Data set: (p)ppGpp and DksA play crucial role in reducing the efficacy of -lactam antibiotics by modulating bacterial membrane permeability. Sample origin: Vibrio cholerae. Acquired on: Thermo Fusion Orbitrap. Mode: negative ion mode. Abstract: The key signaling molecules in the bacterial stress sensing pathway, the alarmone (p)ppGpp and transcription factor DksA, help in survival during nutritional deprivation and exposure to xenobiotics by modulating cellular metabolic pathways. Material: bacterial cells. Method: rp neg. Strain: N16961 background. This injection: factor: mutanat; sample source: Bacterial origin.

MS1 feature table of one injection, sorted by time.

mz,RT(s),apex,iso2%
540.054,49,1.1e4,-
576.075,49,9.0e3,-
620.091,49,8.9e3,-
334.126,49,8.7e3,-
91.013,49,8.5e3,-
386.017,49,7.6e3,-
343.995,49,7.4e3,-
665.215,49,7.3e3,-
646.953,49,6.3e3,-
130.877,49,5.8e3,-
709.090,49,5.3e3,-
514.911,51,3.1e4,-
440.026,51,2.7e4,-
380.987,51,2.2e4,-
711.221,51,2.1e4,-
588.075,51,2.1e4,-
513.061,51,1.7e4,-
590.080,51,1.6e4,-
112.999,51,1.3e4,-
640.068,51,1.3e4,-
610.976,51,1.3e4,-
226.824,51,1.1e4,-
516.907,51,8.9e3,-
241.794,51,7.2e3,-
90.995,51,5.9e3,-
222.842,51,5.0e3,-
118.931,51,4.5e3,-
360.971,51,4.4e3,-
224.827,53,3.3e4,-
222.830,53,3.3e4,-
170.871,53,2.8e4,-
191.020,53,2.7e4,-
168.949,53,2.0e4,-
216.822,53,1.1e4,-
128.881,53,1.1e4,-
130.944,53,1.0e4,-
257.879,53,9.7e3,-
604.070,53,9.5e3,-
177.913,53,9.4e3,-
183.848,53,8.2e3,-
280.826,53,6.0e3,-
496.945,53,5.8e3,-
277.770,53,5.8e3,-
340.684,53,5.5e3,-
221.903,54,3.3e4,-
179.842,54,3.3e4,-
203.844,54,3.1e4,-
164.927,54,2.9e4,-
121.944,54,2.2e4,-
122.894,54,1.8e4,-
228.846,54,1.8e4,-
136.910,54,1.6e4,-
172.868,54,1.5e4,-
448.004,54,1.4e4,-
119.035,54,1.3e4,-
230.843,54,1.1e4,-
126.881,54,1.1e4,-
172.871,54,1.1e4,-
596.961,54,8.6e3,-
174.868,54,8.2e3,-
91.014,54,7.8e3,-
189.861,54,7.7e3,-
128.878,54,7.6e3,-
130.878,54,7.0e3,-
289.890,54,6.9e3,-
179.903,54,6.0e3,-
246.926,54,5.9e3,-
129.867,54,5.9e3,-
170.946,54,5.2e3,-
283.903,56,2.8e4,-
165.844,56,2.3e4,-
199.899,56,2.2e4,-
196.944,56,1.8e4,-
124.894,56,1.6e4,-
137.899,56,1.6e4,-
256.822,56,1.4e4,-
258.819,56,1.3e4,-
206.840,56,1.3e4,-
253.827,56,1.3e4,-
182.897,56,1.1e4,-
159.860,56,1.0e4,-
501.912,56,8.8e3,-
223.900,56,8.7e3,-
231.863,56,8.0e3,-
73.970,56,7.1e3,-
185.989,56,6.7e3,-
126.891,56,6.6e3,-
138.891,56,6.3e3,-
312.739,56,6.2e3,-
184.896,56,5.5e3,-
159.854,56,5.2e3,-
324.026,56,5.2e3,-
211.918,56,5.1e3,-
181.917,56,4.9e3,-
193.858,56,4.2e3,-
237.898,56,3.8e3,-
187.874,58,3.1e4,-
164.957,58,2.6e4,-
115.004,58,2.2e4,-
189.871,58,1.9e4,-
136.894,58,1.8e4,-
208.837,58,1.2e4,-
213.873,58,9.3e3,-
223.902,58,8.0e3,-
204.970,58,7.3e3,-
343.867,58,6.9e3,-
248.887,58,6.5e3,-
232.915,58,5.9e3,-
138.907,58,5.8e3,-
442.017,58,5.8e3,-
361.872,58,5.6e3,-
181.947,58,5.4e3,-
191.859,58,4.8e3,-
202.973,60,2.1e4,-
391.016,60,1.8e4,-
182.900,60,1.6e4,-
219.863,60,1.3e4,-
148.950,60,1.1e4,-
279.908,60,8.9e3,-
166.924,60,8.8e3,-
224.955,60,8.6e3,-
126.890,60,5.6e3,-
166.996,62,3.2e4,-
243.099,62,1.9e4,-
213.002,62,1.5e4,-
620.054,62,7.5e3,-
297.071,62,7.0e3,-
269.879,62,6.3e3,-
338.831,62,4.0e3,-
195.907,62,3.7e3,-
116.035,63,3.0e4,-
132.868,63,2.2e4,-
78.986,63,1.3e4,-
229.992,63,1.1e4,-
234.984,63,1.0e4,-
227.104,63,8.9e3,-
244.939,63,7.3e3,-
251.974,63,6.8e3,-
136.863,63,5.4e3,-
163.040,63,4.7e3,-
127.040,63,4.3e3,-
226.901,63,4.3e3,-
155.071,63,3.3e3,-
375.844,63,3.3e3,-
289.937,65,1.8e4,-
260.994,65,1.8e4,-
241.892,65,1.5e4,-
169.098,65,9.7e3,-
102.933,65,7.7e3,-
283.070,65,6.6e3,-
297.827,65,5.2e3,-
377.844,65,5.1e3,-
226.898,65,4.5e3,-
163.025,65,3.8e3,-
617.225,65,3.2e3,-
114.934,67,2.4e4,-
264.073,67,2.1e4,-
146.082,67,1.6e4,-
306.050,67,1.2e4,-
255.096,67,1.0e4,-
261.813,67,8.3e3,-
320.864,67,7.8e3,-
162.893,67,6.5e3,-
257.857,67,5.5e3,-
250.888,67,4.2e3,-
165.023,69,2.1e4,-
187.072,69,1.0e4,-
90.995,69,9.4e3,-
472.002,69,9.2e3,-
161.876,69,4.7e3,-
197.963,69,4.6e3,-
260.816,69,4.0e3,-
282.880,69,3.2e3,-
693.119,70,3.0e4,-
445.982,70,2.6e4,-
431.034,70,2.6e4,-
243.062,70,2.0e4,-
221.947,70,2.0e4,-
347.040,70,1.9e4,-
444.033,70,1.6e4,-
512.960,70,1.5e4,-
709.114,70,1.3e4,-
371.092,70,1.3e4,-
715.101,70,8.8e3,-
420.010,70,8.3e3,-
434.944,70,8.2e3,-
447.981,70,6.4e3,-
493.986,70,6.4e3,-
438.584,70,6.3e3,-
462.025,70,5.8e3,-
444.024,70,5.1e3,-
144.943,70,4.8e3,-
504.013,70,4.4e3,-
179.035,70,3.6e3,-
384.033,72,3.0e4,-
409.052,72,2.7e4,-
221.067,72,2.4e4,-
410.027,72,2.2e4,-
186.019,72,2.2e4,-
161.045,72,2.0e4,-
